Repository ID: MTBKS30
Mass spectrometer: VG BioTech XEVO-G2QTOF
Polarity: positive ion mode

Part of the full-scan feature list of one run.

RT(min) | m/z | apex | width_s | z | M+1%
13.26 | 96.962 | 3.0e2 | 9 | - | -
13.26 | 163.936 | 1.7e2 | 3 | - | -
13.26 | 98.515 | 1.2e2 | 4 | - | -
13.27 | 145.933 | 1.7e2 | 8 | - | -
13.28 | 184.989 | 4.5e2 | 4 | - | -
13.28 | 147.933 | 1.3e2 | 6 | - | -
13.29 | 111.521 | 1.3e2 | 4 | - | -
13.30 | 184.980 | 3.3e2 | 6 | - | -
13.30 | 258.887 | 3.0e2 | 7 | - | -
13.30 | 193.929 | 2.4e2 | 7 | - | -
13.30 | 180.992 | 1.9e2 | 14 | - | -
13.30 | 139.986 | 1.6e2 | 8 | - | -
13.30 | 137.967 | 1.4e2 | 4 | - | -
13.30 | 172.993 | 1.3e2 | 6 | - | -
13.31 | 125.964 | 2.0e2 | 6 | - | -
13.32 | 169.974 | 4.4e2 | 4 | - | -
13.34 | 139.962 | 4.3e2 | 32 | - | -
13.37 | 182.963 | 3.0e2 | 7 | - | -
13.37 | 202.954 | 3.0e2 | 7 | - | -
13.37 | 131.968 | 1.6e2 | 7 | - | -
13.38 | 126.955 | 1.3e2 | 6 | - | -
13.38 | 145.956 | 2.6e2 | 12 | - | -
13.39 | 184.960 | 2.1e2 | 2 | - | -
13.39 | 126.969 | 1.6e2 | 5 | - | -
13.39 | 172.954 | 1.5e2 | 3 | - | -
13.40 | 96.960 | 3.2e2 | 16 | - | -
13.40 | 186.980 | 2.7e2 | 7 | - | -
13.40 | 275.888 | 2.1e2 | 4 | - | -
13.41 | 202.944 | 1.4e2 | 4 | - | -
13.43 | 130.007 | 2.5e2 | 6 | - | -
13.43 | 156.961 | 2.2e2 | 7 | - | -
13.44 | 258.882 | 2.9e2 | 10 | - | -
13.44 | 159.958 | 2.8e2 | 7 | - | -
13.44 | 193.925 | 1.8e2 | 7 | - | -
13.45 | 241.884 | 2.4e2 | 8 | - | -
13.45 | 161.969 | 2.3e2 | 11 | - | -
13.45 | 156.970 | 1.5e2 | 5 | - | -
13.45 | 297.082 | 1.3e2 | 3 | - | -
13.45 | 147.931 | 1.7e2 | 5 | - | -
13.45 | 180.988 | 1.4e2 | 5 | - | -
13.46 | 131.930 | 1.7e2 | 4 | - | -
13.46 | 184.962 | 1.5e2 | 7 | - | -
13.47 | 160.963 | 1.3e2 | 4 | - | -
13.50 | 187.957 | 1.9e2 | 8 | - | -
13.50 | 111.966 | 1.3e2 | 5 | - | -
13.52 | 146.936 | 3.0e2 | 2 | - | -
13.52 | 154.969 | 2.0e2 | 4 | - | -
13.54 | 147.929 | 1.9e2 | 2 | - | -
13.55 | 171.995 | 2.1e2 | 10 | - | -
13.55 | 154.966 | 2.0e2 | 4 | - | -
13.55 | 112.955 | 1.3e2 | 2 | - | -
13.56 | 100.934 | 1.6e2 | 3 | - | -
13.57 | 137.964 | 1.5e2 | 4 | - | -
13.58 | 187.962 | 2.0e2 | 2 | - | -
13.58 | 154.991 | 2.0e2 | 6 | - | -
13.59 | 164.941 | 1.4e2 | 3 | - | -
13.59 | 169.967 | 1.4e2 | 3 | - | -
13.60 | 136.950 | 3.5e2 | 7 | - | -
13.60 | 186.981 | 1.7e2 | 4 | - | -
13.60 | 184.993 | 1.5e2 | 5 | - | -
13.60 | 89.939 | 1.7e2 | 4 | - | -
13.60 | 202.953 | 1.7e2 | 6 | - | -
13.61 | 145.929 | 3.9e2 | 14 | - | -
13.61 | 182.964 | 2.3e2 | 5 | - | -
13.61 | 130.011 | 1.6e2 | 4 | - | -
13.64 | 117.934 | 3.8e2 | 14 | - | -
13.64 | 97.971 | 3.4e2 | 3 | - | -
13.64 | 112.954 | 1.7e2 | 4 | - | -
13.64 | 193.930 | 1.6e2 | 7 | - | -
13.66 | 258.887 | 2.7e2 | 5 | - | -
13.66 | 145.952 | 1.8e2 | 4 | - | -
13.67 | 202.948 | 1.5e2 | 2 | - | -
13.67 | 147.931 | 1.4e2 | 5 | - | -
13.68 | 96.960 | 1.9e2 | 8 | - | -
13.68 | 161.966 | 1.7e2 | 3 | - | -
13.68 | 200.972 | 1.3e2 | 3 | - | -
13.69 | 287.886 | 1.3e2 | 2 | - | -
13.69 | 159.963 | 4.4e2 | 2 | - | -
13.69 | 241.883 | 1.9e2 | 9 | - | -
13.70 | 107.947 | 2.0e2 | 2 | - | -
13.70 | 171.994 | 1.7e2 | 3 | - | -
13.70 | 187.959 | 1.4e2 | 5 | - | -
13.70 | 131.972 | 1.3e2 | 1 | - | -
13.71 | 140.994 | 1.7e2 | 9 | - | -
13.71 | 275.887 | 1.4e2 | 3 | - | -
13.71 | 246.862 | 1.6e2 | 4 | - | -
13.72 | 182.962 | 2.9e2 | 9 | - | -
13.73 | 136.953 | 4.3e2 | 3 | - | -
13.73 | 139.986 | 1.3e2 | 2 | - | -
13.74 | 263.860 | 2.0e2 | 3 | - | -
13.74 | 182.957 | 1.6e2 | 4 | - | -
13.74 | 258.886 | 1.6e2 | 3 | - | -
13.74 | 96.962 | 1.5e2 | 3 | - | -
13.74 | 169.974 | 1.5e2 | 12 | - | -
13.75 | 145.956 | 2.2e2 | 5 | - | -
13.75 | 131.930 | 1.5e2 | 7 | - | -
13.78 | 128.954 | 4.4e2 | 5 | - | -
13.78 | 147.933 | 1.6e2 | 2 | - | -
13.79 | 89.940 | 1.3e2 | 4 | - | -
13.79 | 111.968 | 1.2e2 | 5 | - | -
13.80 | 158.004 | 2.2e2 | 11 | - | -
13.81 | 163.937 | 4.6e2 | 12 | - | -
13.81 | 117.936 | 3.1e2 | 3 | - | -
13.82 | 107.949 | 3.5e2 | 11 | - | -
13.84 | 276.889 | 1.7e2 | 2 | - | -
13.84 | 164.951 | 2.8e2 | 2 | - | -
13.84 | 187.962 | 2.5e2 | 4 | - | -
13.85 | 131.926 | 1.3e2 | 7 | - | -
13.85 | 147.934 | 1.3e2 | 4 | - | -
13.86 | 184.981 | 2.7e2 | 5 | - | -
13.86 | 96.960 | 1.8e2 | 7 | - | -
13.88 | 131.930 | 2.1e2 | 5 | - | -
13.88 | 241.889 | 1.4e2 | 7 | - | -
13.88 | 89.942 | 1.3e2 | 2 | - | -
13.89 | 161.965 | 1.3e2 | 3 | - | -
13.89 | 143.955 | 4.2e2 | 4 | 1 | 14
13.90 | 287.891 | 1.4e2 | 3 | - | -
13.93 | 164.947 | 3.4e2 | 11 | - | -
13.93 | 183.987 | 1.6e2 | 4 | - | -
13.93 | 186.978 | 1.6e2 | 5 | - | -
13.93 | 157.972 | 1.4e2 | 2 | - | -
13.95 | 107.952 | 2.7e2 | 7 | - | -
13.95 | 149.932 | 2.0e2 | 2 | - | -
13.95 | 153.131 | 1.5e2 | 4 | - | -
13.96 | 100.931 | 2.0e2 | 8 | - | -
13.96 | 117.933 | 3.4e2 | 6 | - | -
13.97 | 114.966 | 1.4e2 | 4 | - | -
13.98 | 158.002 | 2.4e2 | 5 | - | -
13.99 | 172.975 | 1.4e2 | 2 | - | -
13.99 | 100.933 | 2.1e2 | 2 | - | -
13.99 | 116.947 | 1.5e2 | 4 | - | -
14.00 | 143.956 | 4.0e2 | 5 | - | -
14.01 | 142.962 | 4.0e2 | 4 | - | -
14.01 | 183.986 | 1.4e2 | 2 | - | -
14.03 | 193.932 | 2.0e2 | 4 | - | -
14.04 | 130.009 | 1.5e2 | 5 | - | -
14.08 | 146.940 | 3.2e2 | 5 | - | -
14.08 | 182.963 | 1.6e2 | 3 | - | -
14.08 | 202.951 | 1.4e2 | 15 | - | -
14.09 | 161.967 | 2.2e2 | 1 | - | -
14.09 | 100.931 | 1.8e2 | 4 | - | -
14.09 | 156.969 | 1.7e2 | 5 | - | -
14.09 | 187.961 | 1.4e2 | 8 | - | -
14.10 | 128.970 | 1.4e2 | 2 | - | -
14.11 | 154.965 | 1.2e2 | 4 | - | -
14.12 | 184.962 | 1.6e2 | 4 | - | -
14.12 | 147.936 | 1.6e2 | 2 | - | -
14.13 | 96.959 | 2.0e2 | 2 | - | -
14.13 | 161.967 | 1.5e2 | 1 | - | -
14.14 | 184.987 | 2.3e2 | 3 | 1 | 20
14.14 | 171.994 | 1.4e2 | 8 | - | -
14.15 | 131.970 | 1.3e2 | 4 | - | -
14.15 | 97.970 | 2.4e2 | 5 | - | -
14.15 | 241.881 | 1.8e2 | 3 | - | -
14.16 | 133.950 | 1.3e2 | 2 | - | -
14.17 | 107.952 | 3.1e2 | 1 | - | -
14.17 | 156.969 | 1.8e2 | 2 | - | -
14.18 | 182.959 | 2.0e2 | 2 | - | -
14.18 | 130.007 | 2.6e2 | 6 | - | -
14.18 | 263.866 | 1.6e2 | 4 | - | -
14.18 | 145.960 | 1.6e2 | 2 | - | -
14.18 | 258.887 | 1.5e2 | 9 | - | -
14.19 | 193.933 | 1.5e2 | 6 | - | -
14.19 | 161.969 | 1.6e2 | 6 | - | -
14.19 | 133.948 | 1.4e2 | 4 | - | -
14.22 | 145.952 | 1.6e2 | 3 | - | -
14.24 | 146.937 | 3.2e2 | 6 | - | -
14.24 | 182.958 | 1.5e2 | 4 | - | -
14.25 | 187.964 | 1.5e2 | 2 | - | -
14.26 | 154.967 | 2.2e2 | 5 | - | -
14.26 | 171.989 | 2.0e2 | 2 | - | -
14.26 | 184.959 | 1.9e2 | 5 | - | -
14.26 | 149.932 | 1.4e2 | 4 | - | -
14.27 | 158.002 | 2.7e2 | 3 | - | -
14.27 | 145.955 | 2.4e2 | 3 | - | -
14.27 | 140.994 | 1.6e2 | 7 | - | -
14.28 | 241.883 | 1.4e2 | 4 | - | -
14.29 | 184.985 | 3.2e2 | 9 | - | -
14.29 | 182.963 | 3.1e2 | 4 | - | -
14.29 | 258.884 | 1.8e2 | 6 | - | -
14.29 | 186.979 | 1.6e2 | 7 | - | -
14.30 | 139.966 | 3.1e2 | 2 | - | -
14.30 | 154.963 | 1.7e2 | 3 | - | -
14.31 | 158.004 | 3.0e2 | 2 | - | -
14.32 | 297.080 | 1.3e2 | 2 | - | -
14.32 | 187.958 | 1.6e2 | 5 | - | -
14.37 | 142.960 | 4.3e2 | 11 | - | -
14.37 | 140.995 | 1.4e2 | 5 | - | -
14.37 | 147.931 | 1.3e2 | 7 | - | -
14.37 | 136.952 | 3.2e2 | 6 | - | -
14.37 | 133.952 | 1.4e2 | 4 | - | -
14.38 | 89.942 | 1.5e2 | 6 | - | -
14.39 | 171.991 | 1.9e2 | 15 | - | -
14.39 | 106.993 | 1.6e2 | 1 | - | -
14.39 | 182.959 | 1.9e2 | 5 | - | -
14.39 | 130.012 | 1.4e2 | 2 | - | -
14.40 | 107.950 | 4.1e2 | 21 | - | -
14.41 | 158.005 | 2.4e2 | 2 | - | -
14.41 | 235.872 | 1.4e2 | 4 | - | -
14.42 | 136.948 | 1.8e2 | 4 | - | -
14.42 | 164.948 | 1.4e2 | 2 | - | -
14.42 | 258.890 | 1.3e2 | 4 | - | -
14.43 | 97.969 | 2.7e2 | 2 | - | -
14.43 | 130.006 | 1.6e2 | 2 | - | -
14.44 | 156.964 | 3.0e2 | 4 | - | -
14.44 | 149.932 | 1.4e2 | 1 | - | -
14.44 | 106.990 | 2.0e2 | 3 | - | -
14.44 | 146.939 | 1.6e2 | 1 | - | -
14.44 | 136.956 | 1.3e2 | 4 | - | -
14.45 | 241.880 | 1.4e2 | 3 | 1 | 20
14.46 | 182.989 | 2.9e2 | 5 | - | -
14.47 | 145.924 | 2.6e2 | 6 | - | -
14.47 | 130.009 | 1.6e2 | 6 | - | -
14.48 | 158.005 | 2.5e2 | 4 | - | -
14.48 | 128.971 | 2.1e2 | 3 | - | -
14.48 | 97.967 | 1.9e2 | 4 | - | -
14.51 | 263.871 | 1.6e2 | 2 | - | -
14.52 | 149.929 | 1.7e2 | 6 | - | -
14.52 | 89.940 | 1.3e2 | 6 | - | -
14.52 | 143.958 | 4.5e2 | 15 | - | -
14.52 | 183.985 | 1.5e2 | 3 | - | -
14.52 | 136.948 | 1.3e2 | 2 | - | -
14.53 | 145.931 | 4.4e2 | 3 | - | -
14.53 | 133.952 | 1.4e2 | 6 | - | -
14.54 | 131.970 | 1.3e2 | 6 | - | -
14.56 | 158.002 | 2.4e2 | 5 | - | -
14.56 | 145.955 | 2.2e2 | 9 | - | -
14.56 | 134.989 | 1.7e2 | 3 | - | -
14.56 | 182.961 | 1.6e2 | 2 | - | -
14.56 | 89.942 | 1.5e2 | 3 | - | -
14.57 | 161.970 | 1.9e2 | 9 | - | -
14.57 | 223.063 | 1.4e2 | 3 | - | -
14.57 | 186.980 | 1.7e2 | 5 | - | -
14.57 | 147.927 | 1.2e2 | 6 | - | -
14.58 | 182.964 | 1.6e2 | 2 | - | -
14.60 | 147.932 | 1.5e2 | 2 | - | -
14.61 | 146.942 | 1.8e2 | 2 | - | -
14.61 | 303.884 | 1.3e2 | 4 | - | -
14.63 | 139.963 | 3.5e2 | 22 | - | -
14.63 | 97.968 | 2.6e2 | 11 | - | -
14.63 | 171.994 | 1.3e2 | 5 | - | -
14.64 | 142.959 | 3.3e2 | 5 | - | -
14.64 | 148.977 | 1.4e2 | 3 | - | -
14.66 | 182.960 | 1.5e2 | 6 | - | -
14.67 | 136.951 | 2.9e2 | 4 | - | -
14.67 | 164.949 | 3.1e2 | 3 | - | -
14.67 | 97.971 | 1.9e2 | 1 | - | -
14.68 | 158.001 | 2.6e2 | 6 | - | -
14.68 | 128.971 | 1.8e2 | 4 | - | -
14.68 | 184.961 | 1.3e2 | 7 | - | -
14.69 | 142.961 | 3.8e2 | 3 | - | -
14.70 | 143.960 | 4.6e2 | 5 | - | -
14.71 | 202.954 | 1.5e2 | 4 | - | -
14.71 | 184.988 | 3.0e2 | 8 | - | -
14.72 | 130.007 | 2.2e2 | 7 | - | -
14.72 | 202.948 | 1.5e2 | 3 | - | -
14.73 | 258.885 | 2.2e2 | 3 | 1 | 17
14.73 | 149.930 | 1.6e2 | 3 | - | -
14.73 | 136.955 | 1.5e2 | 2 | - | -
14.75 | 145.955 | 1.6e2 | 4 | - | -
14.75 | 128.974 | 1.4e2 | 2 | - | -
14.76 | 161.968 | 2.2e2 | 6 | - | -
14.78 | 171.991 | 2.2e2 | 6 | - | -
14.78 | 107.947 | 2.7e2 | 5 | - | -
14.81 | 182.961 | 2.0e2 | 4 | 1 | 20
14.81 | 145.952 | 1.5e2 | 5 | - | -
14.81 | 131.968 | 1.3e2 | 5 | - | -
14.83 | 140.996 | 1.6e2 | 4 | - | -
14.83 | 303.880 | 1.4e2 | 4 | - | -
14.84 | 96.961 | 2.9e2 | 2 | - | -
14.84 | 171.996 | 1.4e2 | 2 | - | -
14.85 | 182.982 | 3.9e2 | 5 | - | -
14.85 | 142.958 | 2.6e2 | 8 | - | -
14.85 | 186.982 | 1.5e2 | 1 | - | -
14.86 | 145.932 | 3.9e2 | 5 | - | -
14.86 | 147.930 | 1.2e2 | 8 | - | -
14.86 | 89.941 | 2.0e2 | 4 | - | -
14.87 | 112.956 | 1.4e2 | 2 | - | -
14.87 | 136.952 | 2.0e2 | 8 | - | -
14.87 | 164.943 | 1.4e2 | 2 | - | -
14.89 | 107.952 | 2.9e2 | 3 | - | -
14.89 | 164.948 | 1.5e2 | 2 | - | -
14.90 | 159.965 | 3.6e2 | 4 | - | -
14.90 | 154.965 | 1.7e2 | 3 | - | -
14.91 | 154.969 | 2.0e2 | 5 | - | -
14.92 | 130.008 | 2.7e2 | 4 | - | -
14.92 | 258.888 | 1.4e2 | 3 | - | -
14.96 | 258.883 | 1.3e2 | 4 | - | -
